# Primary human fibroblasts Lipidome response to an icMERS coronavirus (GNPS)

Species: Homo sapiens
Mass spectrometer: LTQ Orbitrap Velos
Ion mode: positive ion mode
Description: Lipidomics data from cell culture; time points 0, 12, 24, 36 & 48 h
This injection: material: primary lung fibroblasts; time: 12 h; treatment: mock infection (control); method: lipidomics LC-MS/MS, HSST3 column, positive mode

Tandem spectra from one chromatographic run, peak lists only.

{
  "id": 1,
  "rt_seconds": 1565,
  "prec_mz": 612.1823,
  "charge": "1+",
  "MZ": [221.095, 281.073, 283.084, 355.104, 356.087, 357.115, 358.121, 371.243, 373.141, 527.329, 579.194, 593.662, 594.644, 595.385],
  "h": [4.61, 3.67, 3.79, 53.32, 34.03, 100.00, 2.17, 3.73, 8.17, 4.01, 9.98, 3.44, 11.41, 8.33]
}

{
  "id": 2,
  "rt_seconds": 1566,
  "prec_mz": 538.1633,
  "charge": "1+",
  "MZ": [149.044, 151.041, 167.055, 184.073, 281.050, 282.051, 283.048, 299.061, 300.062, 301.058, 344.975, 346.973, 361.025, 417.034],
  "h": [89.36, 26.71, 31.62, 49.95, 50.39, 21.41, 54.05, 86.38, 38.87, 100.00, 18.87, 43.99, 17.49, 30.42]
}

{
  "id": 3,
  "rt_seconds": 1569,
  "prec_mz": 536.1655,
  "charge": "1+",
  "MZ": [149.045, 167.055, 221.084, 223.063, 225.042, 239.094, 281.050, 299.061, 326.965, 341.017, 344.975, 359.028, 415.035, 503.106],
  "h": [46.63, 14.25, 9.97, 9.83, 3.92, 7.02, 56.40, 100.00, 3.82, 7.17, 19.81, 16.22, 43.80, 3.43]
}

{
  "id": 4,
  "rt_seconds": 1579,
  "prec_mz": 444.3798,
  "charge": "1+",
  "MZ": [325.379, 328.169, 359.214, 367.365, 384.349, 385.385, 386.394, 400.282, 409.243, 412.429, 426.321, 427.289, 428.146, 429.329],
  "h": [37.35, 8.11, 14.94, 6.61, 19.53, 7.68, 19.82, 8.23, 17.22, 8.99, 76.66, 100.00, 7.42, 9.83]
}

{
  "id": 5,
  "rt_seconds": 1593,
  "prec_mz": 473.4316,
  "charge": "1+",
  "MZ": [347.329, 369.407, 385.304, 389.301, 399.275, 413.291, 414.150, 417.285, 437.424, 441.432, 455.356, 456.309, 457.364, 465.054],
  "h": [7.04, 8.12, 7.93, 10.34, 14.05, 10.48, 9.97, 39.70, 10.82, 7.86, 100.00, 45.53, 13.07, 8.48]
}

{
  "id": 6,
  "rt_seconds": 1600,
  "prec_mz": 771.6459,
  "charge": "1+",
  "MZ": [385.212, 487.371, 549.682, 647.568, 670.278, 695.788, 699.550, 712.872, 728.615, 736.699, 753.539, 754.656, 762.682, 771.635],
  "h": [12.94, 16.39, 12.57, 12.92, 24.04, 11.73, 11.16, 15.43, 14.69, 18.47, 49.05, 49.80, 15.33, 100.00]
}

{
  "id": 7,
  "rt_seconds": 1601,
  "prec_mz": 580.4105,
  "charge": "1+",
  "MZ": [478.348, 496.399, 497.419, 524.417, 525.336, 562.477, 563.436],
  "h": [2.61, 100.00, 7.53, 11.21, 5.80, 10.45, 2.51]
}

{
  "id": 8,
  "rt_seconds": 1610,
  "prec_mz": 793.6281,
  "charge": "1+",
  "MZ": [544.414, 606.905, 607.734, 608.588, 639.563, 663.496, 677.636, 708.658, 719.594, 722.117, 733.547, 735.542, 775.774, 776.826],
  "h": [13.48, 17.19, 31.81, 35.18, 19.82, 18.18, 12.55, 14.39, 13.59, 13.06, 11.25, 26.56, 100.00, 12.13]
}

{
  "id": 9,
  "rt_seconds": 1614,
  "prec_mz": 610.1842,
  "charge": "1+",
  "MZ": [149.045, 167.055, 221.084, 225.042, 239.094, 266.998, 281.051, 285.009, 299.061, 344.976, 355.069, 400.984, 415.036, 418.995],
  "h": [18.95, 5.39, 28.12, 3.27, 18.99, 3.81, 14.15, 37.45, 24.37, 6.20, 100.00, 12.65, 9.69, 8.40]
}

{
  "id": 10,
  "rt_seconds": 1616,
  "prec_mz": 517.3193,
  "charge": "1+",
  "MZ": [251.109, 271.245, 311.364, 377.272, 387.376, 391.268, 397.353, 443.331, 457.292, 459.455, 461.337, 481.534, 498.989, 500.549],
  "h": [31.95, 21.68, 22.22, 100.00, 21.70, 97.52, 21.88, 27.82, 64.53, 52.60, 31.04, 27.08, 63.97, 41.83]
}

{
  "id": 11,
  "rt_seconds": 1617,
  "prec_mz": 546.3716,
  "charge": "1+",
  "MZ": [405.279, 441.429, 459.386, 461.431, 486.842, 487.527, 488.530, 502.370, 510.608, 511.483, 528.404, 529.448, 537.397, 538.453],
  "h": [2.28, 3.01, 7.40, 4.07, 2.37, 5.50, 7.53, 2.45, 2.82, 7.04, 32.96, 100.00, 3.88, 4.19]
}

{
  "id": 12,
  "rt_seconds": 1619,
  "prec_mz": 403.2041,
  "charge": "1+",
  "MZ": [291.161, 329.112, 347.175, 348.037, 357.366, 361.341, 384.404, 385.294, 386.300],
  "h": [6.63, 18.09, 100.00, 3.52, 2.24, 2.74, 2.67, 20.06, 3.74]
}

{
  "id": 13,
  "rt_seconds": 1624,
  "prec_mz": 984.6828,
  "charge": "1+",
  "MZ": [199.218, 227.145, 243.214, 337.314, 375.317, 459.390, 487.448, 573.713, 673.441, 949.861, 953.400, 956.464, 966.751, 967.874],
  "h": [25.83, 100.00, 4.90, 4.15, 3.98, 5.47, 5.94, 3.86, 3.52, 5.43, 5.40, 6.15, 16.37, 59.72]
}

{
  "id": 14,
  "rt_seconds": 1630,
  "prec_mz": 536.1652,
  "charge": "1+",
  "MZ": [149.045, 167.055, 221.084, 223.063, 225.042, 239.094, 281.051, 299.061, 326.965, 341.017, 344.975, 359.028, 415.036, 503.106],
  "h": [48.71, 15.70, 10.20, 10.06, 3.23, 7.09, 58.11, 100.00, 4.21, 7.36, 21.06, 16.36, 45.00, 2.79]
}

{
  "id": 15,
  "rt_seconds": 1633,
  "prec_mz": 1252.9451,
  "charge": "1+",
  "MZ": [289.065, 291.362, 347.353, 349.295, 523.604, 927.816, 971.502, 987.752, 1135.069, 1164.851, 1200.068, 1234.066, 1235.213, 1236.005],
  "h": [19.36, 28.08, 10.70, 31.32, 15.77, 13.11, 10.91, 19.65, 12.30, 13.38, 11.65, 27.64, 38.67, 100.00]
}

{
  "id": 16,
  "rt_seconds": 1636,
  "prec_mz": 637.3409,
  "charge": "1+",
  "MZ": [147.116, 165.031, 229.098, 239.082, 241.061, 297.124, 337.023, 353.186, 393.085, 469.113, 525.155, 525.221, 581.212, 581.284],
  "h": [6.67, 54.74, 6.76, 6.41, 16.93, 25.88, 12.01, 100.00, 15.93, 2.99, 5.64, 20.37, 5.19, 28.91]
}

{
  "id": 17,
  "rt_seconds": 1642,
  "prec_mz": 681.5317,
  "MZ": [97.101, 102.067, 117.091, 124.080, 131.070, 133.085, 177.112, 184.073, 199.124, 221.138, 376.259, 510.368, 594.425, 681.535],
  "h": [3.63, 10.17, 12.40, 5.45, 5.51, 100.00, 37.33, 9.83, 6.12, 5.59, 7.43, 27.05, 84.13, 9.67]
}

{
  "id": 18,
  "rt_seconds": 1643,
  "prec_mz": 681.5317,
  "MZ": [273.822, 356.029, 378.097, 385.446, 399.738, 547.150, 594.486, 621.472, 629.396, 651.339, 663.490, 664.427, 673.052, 673.665],
  "h": [4.64, 5.67, 4.44, 4.26, 3.41, 25.88, 100.00, 4.24, 4.29, 5.09, 12.13, 8.15, 72.46, 32.06]
}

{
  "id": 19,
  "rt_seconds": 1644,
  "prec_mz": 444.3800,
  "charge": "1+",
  "MZ": [177.214, 268.218, 313.353, 318.310, 332.305, 356.398, 384.361, 385.196, 386.351, 409.298, 417.418, 426.337, 427.251, 429.174],
  "h": [7.67, 6.87, 5.73, 21.48, 5.77, 6.62, 12.34, 10.13, 10.68, 8.77, 5.63, 50.49, 100.00, 31.71]
}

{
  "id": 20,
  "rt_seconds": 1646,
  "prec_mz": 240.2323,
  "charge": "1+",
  "MZ": [86.074, 124.157, 128.162, 138.131, 143.176, 181.208, 182.131, 195.218, 198.156, 212.004, 222.187, 223.215],
  "h": [5.64, 2.80, 2.45, 2.05, 2.34, 100.00, 4.06, 2.46, 5.81, 2.20, 29.15, 12.88]
}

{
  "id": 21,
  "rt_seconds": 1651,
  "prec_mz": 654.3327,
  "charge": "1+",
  "MZ": [582.713, 595.583, 597.274, 598.418, 636.803, 637.449, 638.326],
  "h": [2.39, 2.45, 5.33, 6.70, 4.23, 100.00, 2.81]
}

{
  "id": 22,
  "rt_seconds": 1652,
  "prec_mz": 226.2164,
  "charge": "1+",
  "MZ": [86.119, 123.077, 150.164, 155.170, 164.137, 166.054, 167.107, 167.866, 184.180, 191.205, 193.104, 194.197, 208.165, 209.206],
  "h": [12.67, 3.47, 17.52, 5.92, 5.99, 49.78, 100.00, 4.66, 4.02, 9.77, 3.54, 4.68, 57.62, 28.96]
}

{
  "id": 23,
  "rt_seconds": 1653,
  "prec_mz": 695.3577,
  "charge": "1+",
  "MZ": [594.575, 597.728, 610.419, 619.393, 634.587, 635.440, 636.881, 637.513, 651.249, 660.530, 663.448, 676.798, 677.609, 678.686],
  "h": [89.18, 20.32, 23.63, 26.35, 15.41, 53.82, 32.00, 57.40, 13.60, 16.82, 14.50, 25.14, 100.00, 37.19]
}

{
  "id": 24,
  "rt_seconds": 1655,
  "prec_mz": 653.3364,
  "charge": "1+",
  "MZ": [171.137, 172.141, 199.168, 227.200, 228.203, 337.192, 353.186, 367.203, 447.167, 510.369, 594.423, 595.426, 597.272, 653.334],
  "h": [21.30, 3.73, 1.19, 19.31, 4.99, 0.98, 0.62, 2.21, 1.30, 0.91, 1.27, 0.76, 8.64, 100.00]
}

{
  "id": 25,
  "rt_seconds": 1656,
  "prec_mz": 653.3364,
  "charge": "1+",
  "MZ": [171.099, 227.200, 228.193, 385.310, 447.384, 582.070, 593.575, 594.588, 595.560, 597.386, 598.411, 621.342, 635.539, 636.550],
  "h": [28.43, 52.48, 21.35, 4.92, 5.73, 16.95, 6.77, 22.15, 21.83, 100.00, 12.21, 9.47, 19.38, 12.24]
}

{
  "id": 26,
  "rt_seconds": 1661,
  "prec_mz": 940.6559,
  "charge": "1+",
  "MZ": [199.152, 227.227, 331.291, 340.095, 459.402, 487.476, 531.571, 566.242, 567.330, 584.366, 725.688, 856.609, 922.617, 923.819],
  "h": [47.53, 100.00, 5.13, 8.09, 4.42, 4.97, 6.27, 48.34, 6.37, 7.08, 3.67, 9.44, 7.63, 36.55]
}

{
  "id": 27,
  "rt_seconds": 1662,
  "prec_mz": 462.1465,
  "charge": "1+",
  "MZ": [404.343, 405.344, 427.280, 443.412, 444.514, 445.194, 445.943],
  "h": [2.38, 2.32, 3.30, 9.14, 24.95, 100.00, 4.15]
}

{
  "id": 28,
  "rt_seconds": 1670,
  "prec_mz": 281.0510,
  "MZ": [169.154, 181.150, 193.197, 206.128, 207.139, 221.191, 223.177, 224.865, 235.214, 237.249, 239.211, 253.155, 263.214, 264.183],
  "h": [12.76, 13.31, 13.15, 8.15, 18.10, 16.31, 12.51, 36.23, 19.76, 6.46, 6.72, 7.81, 100.00, 16.75]
}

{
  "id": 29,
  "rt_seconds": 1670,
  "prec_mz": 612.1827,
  "MZ": [133.085, 149.044, 221.083, 239.094, 281.050, 285.009, 287.006, 299.061, 301.058, 355.069, 356.069, 357.066, 402.981, 417.033],
  "h": [8.25, 13.34, 19.21, 13.11, 8.29, 10.35, 8.37, 13.84, 11.74, 62.60, 37.92, 100.00, 7.71, 12.90]
}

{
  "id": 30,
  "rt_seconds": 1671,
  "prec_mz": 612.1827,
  "MZ": [221.095, 281.086, 282.077, 283.047, 355.087, 356.069, 357.087, 371.237, 372.154, 373.092, 577.412, 579.213, 593.860, 595.419],
  "h": [4.51, 3.96, 3.08, 4.50, 56.74, 36.40, 100.00, 3.93, 2.52, 5.84, 2.61, 8.18, 4.74, 89.50]
}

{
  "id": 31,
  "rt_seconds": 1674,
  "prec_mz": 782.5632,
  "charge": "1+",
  "MZ": [184.110, 311.269, 599.629, 723.661, 765.576],
  "h": [2.39, 18.36, 3.38, 13.71, 100.00]
}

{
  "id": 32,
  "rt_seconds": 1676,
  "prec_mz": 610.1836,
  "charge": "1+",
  "MZ": [149.044, 167.055, 221.084, 225.042, 239.094, 266.998, 281.050, 285.009, 299.061, 344.975, 355.069, 400.984, 415.036, 418.994],
  "h": [19.32, 5.45, 26.66, 3.31, 17.61, 3.64, 13.53, 35.35, 23.47, 6.71, 100.00, 11.76, 8.73, 8.20]
}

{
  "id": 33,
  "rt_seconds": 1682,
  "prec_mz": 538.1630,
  "MZ": [149.044, 151.041, 167.055, 281.050, 282.051, 283.047, 299.061, 300.061, 301.058, 346.973, 361.025, 416.036, 417.033, 505.103],
  "h": [62.30, 17.53, 19.18, 48.83, 22.17, 54.00, 86.62, 37.11, 100.00, 14.86, 21.64, 14.44, 97.90, 25.27]
}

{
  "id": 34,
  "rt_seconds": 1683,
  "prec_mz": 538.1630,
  "MZ": [281.068, 282.113, 283.093, 503.903, 505.174, 519.612, 520.599, 521.256],
  "h": [7.37, 4.00, 10.83, 2.61, 31.88, 4.68, 13.29, 100.00]
}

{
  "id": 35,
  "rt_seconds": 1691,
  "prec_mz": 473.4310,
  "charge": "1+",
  "MZ": [225.126, 244.209, 347.310, 388.050, 413.174, 415.388, 417.386, 418.323, 438.333, 439.404, 441.342, 455.302, 456.323, 457.391],
  "h": [11.35, 9.74, 9.05, 11.39, 28.91, 17.93, 36.01, 9.68, 11.07, 12.95, 14.66, 100.00, 60.40, 12.87]
}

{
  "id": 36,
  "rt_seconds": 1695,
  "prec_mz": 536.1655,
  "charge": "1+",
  "MZ": [149.044, 167.055, 221.084, 223.063, 225.042, 239.094, 281.050, 299.061, 326.965, 341.017, 344.975, 359.028, 415.035, 503.106],
  "h": [51.81, 14.93, 9.57, 9.39, 3.48, 7.06, 56.84, 100.00, 4.73, 8.73, 20.86, 16.11, 45.26, 2.46]
}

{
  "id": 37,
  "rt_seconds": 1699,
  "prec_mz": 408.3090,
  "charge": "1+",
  "MZ": [220.219, 221.178, 222.126, 249.165, 250.225, 266.176, 294.243, 348.415, 350.352, 351.334, 362.376, 389.401, 390.418, 391.285],
  "h": [27.44, 85.64, 27.03, 34.89, 75.68, 50.63, 29.59, 22.73, 9.64, 10.06, 93.70, 31.10, 100.00, 54.88]
}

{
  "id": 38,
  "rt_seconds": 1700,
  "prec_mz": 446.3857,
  "MZ": [226.278, 245.169, 320.291, 342.154, 361.271, 369.280, 373.302, 386.317, 411.331, 428.662, 429.336, 430.145, 431.086],
  "h": [2.49, 2.36, 2.25, 3.14, 2.22, 2.40, 4.06, 2.88, 7.39, 20.58, 22.66, 100.00, 3.17]
}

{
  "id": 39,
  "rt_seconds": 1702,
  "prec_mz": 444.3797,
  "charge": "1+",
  "MZ": [151.104, 204.769, 224.100, 285.229, 325.321, 348.410, 359.348, 381.346, 386.420, 388.189, 409.420, 426.501, 427.386, 435.911],
  "h": [10.78, 12.78, 39.28, 35.50, 25.15, 19.17, 34.81, 22.30, 34.28, 42.07, 48.10, 71.78, 100.00, 26.10]
}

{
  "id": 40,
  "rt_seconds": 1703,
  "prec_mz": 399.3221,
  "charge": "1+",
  "MZ": [128.997, 199.155, 255.190, 269.189, 273.305, 299.181, 311.364, 339.276, 341.424, 343.295, 353.414, 355.196, 371.371, 381.436],
  "h": [7.16, 11.99, 51.86, 2.88, 15.32, 100.00, 5.98, 8.74, 3.71, 10.57, 4.37, 3.06, 6.16, 30.93]
}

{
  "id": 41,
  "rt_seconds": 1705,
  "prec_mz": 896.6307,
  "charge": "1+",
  "MZ": [111.044, 155.070, 171.137, 199.169, 207.997, 227.200, 255.231],
  "h": [2.40, 2.40, 12.30, 99.07, 3.36, 100.00, 11.64]
}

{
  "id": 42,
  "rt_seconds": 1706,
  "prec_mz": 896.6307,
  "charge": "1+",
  "MZ": [199.115, 227.178, 255.201, 271.215, 331.251, 459.395, 487.456, 531.526, 557.490, 711.686, 809.647, 836.736, 878.695, 879.715],
  "h": [60.11, 100.00, 33.37, 3.71, 4.22, 4.81, 9.84, 4.26, 4.59, 8.40, 10.34, 7.40, 18.15, 53.96]
}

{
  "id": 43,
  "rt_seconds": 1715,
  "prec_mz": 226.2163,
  "MZ": [100.128, 122.164, 150.163, 166.125, 173.186, 184.217, 191.184, 208.218, 209.139],
  "h": [11.40, 2.59, 9.32, 23.22, 27.47, 2.55, 24.58, 100.00, 43.38]
}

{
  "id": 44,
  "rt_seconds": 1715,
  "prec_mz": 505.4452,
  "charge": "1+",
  "MZ": [108.044, 127.072, 138.127, 140.107, 239.197, 266.171, 281.195, 321.275, 351.322, 393.320, 433.400, 490.421, 505.445],
  "h": [3.75, 3.00, 1.25, 9.08, 7.86, 2.13, 57.23, 1.53, 23.32, 61.62, 4.21, 2.22, 100.00]
}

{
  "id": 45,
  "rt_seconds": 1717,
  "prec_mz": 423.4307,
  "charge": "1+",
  "MZ": [140.110, 311.172, 349.370, 353.357, 361.410, 363.260, 365.340, 367.349, 377.440, 387.418, 395.461, 405.393, 406.306, 414.973],
  "h": [62.07, 4.00, 12.19, 4.05, 4.22, 6.03, 4.49, 23.20, 31.73, 10.90, 3.57, 100.00, 9.36, 3.25]
}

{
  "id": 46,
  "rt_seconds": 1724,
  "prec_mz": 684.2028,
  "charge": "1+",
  "MZ": [149.044, 167.055, 221.084, 225.042, 239.094, 281.050, 285.009, 299.061, 324.986, 341.017, 355.068, 359.027, 400.984, 418.995],
  "h": [44.38, 13.65, 34.20, 43.95, 23.39, 12.96, 35.96, 22.84, 7.32, 47.75, 24.77, 100.00, 14.01, 7.42]
}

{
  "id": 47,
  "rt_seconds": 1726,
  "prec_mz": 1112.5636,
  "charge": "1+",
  "MZ": [309.265, 529.466, 573.618, 639.641, 699.712, 856.660, 874.831, 1025.939, 1027.762, 1049.115, 1084.750, 1094.827, 1096.065, 1101.890],
  "h": [88.87, 17.63, 31.05, 20.94, 22.47, 21.26, 15.80, 29.47, 22.39, 28.03, 22.96, 71.29, 100.00, 17.74]
}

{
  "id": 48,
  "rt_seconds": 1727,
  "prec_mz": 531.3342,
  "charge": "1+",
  "MZ": [92.084, 106.883, 264.913, 309.160, 311.140, 325.165, 354.206, 377.302, 419.197, 441.253, 443.232, 446.358, 457.247, 475.259],
  "h": [2.98, 4.04, 6.95, 19.57, 4.57, 3.41, 2.82, 8.34, 4.82, 7.23, 5.56, 13.84, 4.61, 100.00]
}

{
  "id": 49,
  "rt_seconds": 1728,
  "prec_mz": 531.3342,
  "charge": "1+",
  "MZ": [377.279, 419.379, 441.236, 443.287, 446.491, 457.135, 471.350, 473.377, 475.275, 495.431, 496.406, 499.468, 513.348, 514.411],
  "h": [4.78, 7.88, 3.27, 4.71, 11.47, 4.14, 7.92, 6.95, 100.00, 6.81, 5.56, 3.59, 30.93, 6.08]
}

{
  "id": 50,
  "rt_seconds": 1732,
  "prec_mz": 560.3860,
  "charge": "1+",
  "MZ": [421.496, 448.490, 465.234, 473.306, 474.918, 497.363, 500.394, 507.447, 525.350, 541.502, 542.467, 543.408, 551.351, 552.008],
  "h": [12.02, 14.35, 11.16, 18.39, 12.66, 11.30, 16.85, 12.18, 18.90, 11.15, 74.91, 100.00, 13.45, 13.41]
}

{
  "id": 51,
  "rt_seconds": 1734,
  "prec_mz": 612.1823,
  "MZ": [149.044, 221.083, 223.080, 239.094, 281.050, 285.009, 287.006, 299.060, 301.058, 355.068, 356.069, 357.066, 402.982, 417.033],
  "h": [12.43, 20.50, 7.25, 14.83, 7.01, 9.39, 6.76, 12.71, 11.76, 59.47, 35.18, 100.00, 7.72, 11.45]
}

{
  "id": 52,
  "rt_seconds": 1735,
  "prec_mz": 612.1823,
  "MZ": [221.140, 227.244, 281.169, 283.205, 355.133, 356.132, 357.150, 373.149, 527.457, 579.284, 593.513, 594.569, 595.526, 604.094],
  "h": [3.27, 3.35, 5.51, 4.01, 65.19, 35.38, 100.00, 6.38, 4.18, 9.73, 19.09, 15.87, 28.03, 6.01]
}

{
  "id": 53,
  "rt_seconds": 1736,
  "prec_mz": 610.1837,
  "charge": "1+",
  "MZ": [149.044, 167.055, 221.084, 239.094, 281.050, 285.009, 299.061, 307.188, 344.975, 355.069, 400.984, 415.035, 418.994, 526.361],
  "h": [14.82, 4.51, 23.88, 17.46, 12.48, 28.44, 20.72, 5.57, 4.72, 100.00, 11.15, 9.77, 8.00, 5.27]
}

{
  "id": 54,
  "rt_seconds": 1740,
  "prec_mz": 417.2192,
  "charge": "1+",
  "MZ": [305.160, 319.186, 357.265, 358.421, 359.393, 361.230, 362.223, 363.214, 375.330, 399.316, 400.347],
  "h": [4.45, 6.81, 2.37, 2.04, 2.73, 100.00, 2.98, 11.61, 11.69, 7.92, 2.03]
}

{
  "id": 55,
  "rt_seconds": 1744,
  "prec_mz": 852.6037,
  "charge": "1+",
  "MZ": [199.100, 199.778, 227.194, 227.970, 255.295, 459.449, 487.451, 681.558, 765.719, 767.776, 776.554, 792.852, 834.861, 835.687],
  "h": [68.46, 5.03, 100.00, 2.99, 9.75, 8.61, 8.01, 2.44, 12.98, 3.83, 2.31, 3.76, 7.10, 40.06]
}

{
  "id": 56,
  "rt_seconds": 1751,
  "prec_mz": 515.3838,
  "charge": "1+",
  "MZ": [357.362, 383.233, 427.372, 455.277, 457.490, 459.377, 470.980, 473.367, 479.527, 480.314, 483.515, 497.491, 498.485, 506.410],
  "h": [8.23, 7.22, 7.73, 22.06, 24.00, 23.68, 12.39, 12.81, 10.55, 9.88, 12.71, 100.00, 64.79, 13.48]
}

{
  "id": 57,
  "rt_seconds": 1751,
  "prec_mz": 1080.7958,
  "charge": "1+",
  "MZ": [117.091, 131.069, 132.067, 133.086, 177.112, 207.151, 247.822, 348.892, 415.481, 430.656, 492.922, 721.349, 755.962, 766.301],
  "h": [12.46, 8.61, 6.19, 100.00, 22.33, 5.91, 6.35, 6.51, 6.21, 6.53, 7.12, 6.28, 6.26, 5.93]
}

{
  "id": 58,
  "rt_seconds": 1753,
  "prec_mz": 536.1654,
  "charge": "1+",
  "MZ": [149.045, 167.055, 221.084, 223.063, 225.042, 239.094, 281.051, 299.061, 326.965, 341.017, 344.976, 359.028, 415.036, 503.106],
  "h": [48.63, 16.14, 9.91, 9.85, 3.48, 6.51, 54.30, 100.00, 4.11, 7.78, 20.95, 16.88, 45.00, 3.20]
}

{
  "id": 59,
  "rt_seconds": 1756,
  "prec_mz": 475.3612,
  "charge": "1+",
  "MZ": [109.101, 139.075, 151.147, 195.137, 196.140, 305.092, 306.096, 307.097, 361.156, 362.158, 363.161, 418.221, 419.224, 475.367],
  "h": [4.95, 2.91, 5.46, 80.91, 51.61, 3.75, 5.92, 4.91, 4.47, 27.66, 42.38, 29.71, 100.00, 4.20]
}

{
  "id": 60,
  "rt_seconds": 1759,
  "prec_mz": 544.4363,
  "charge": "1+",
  "MZ": [355.399, 383.472, 430.436, 459.224, 473.715, 484.410, 485.383, 486.355, 500.284, 502.481, 509.400, 526.435, 527.428, 535.866],
  "h": [25.51, 11.41, 25.78, 17.65, 9.14, 19.37, 9.12, 19.30, 11.46, 13.71, 24.40, 100.00, 79.39, 11.08]
}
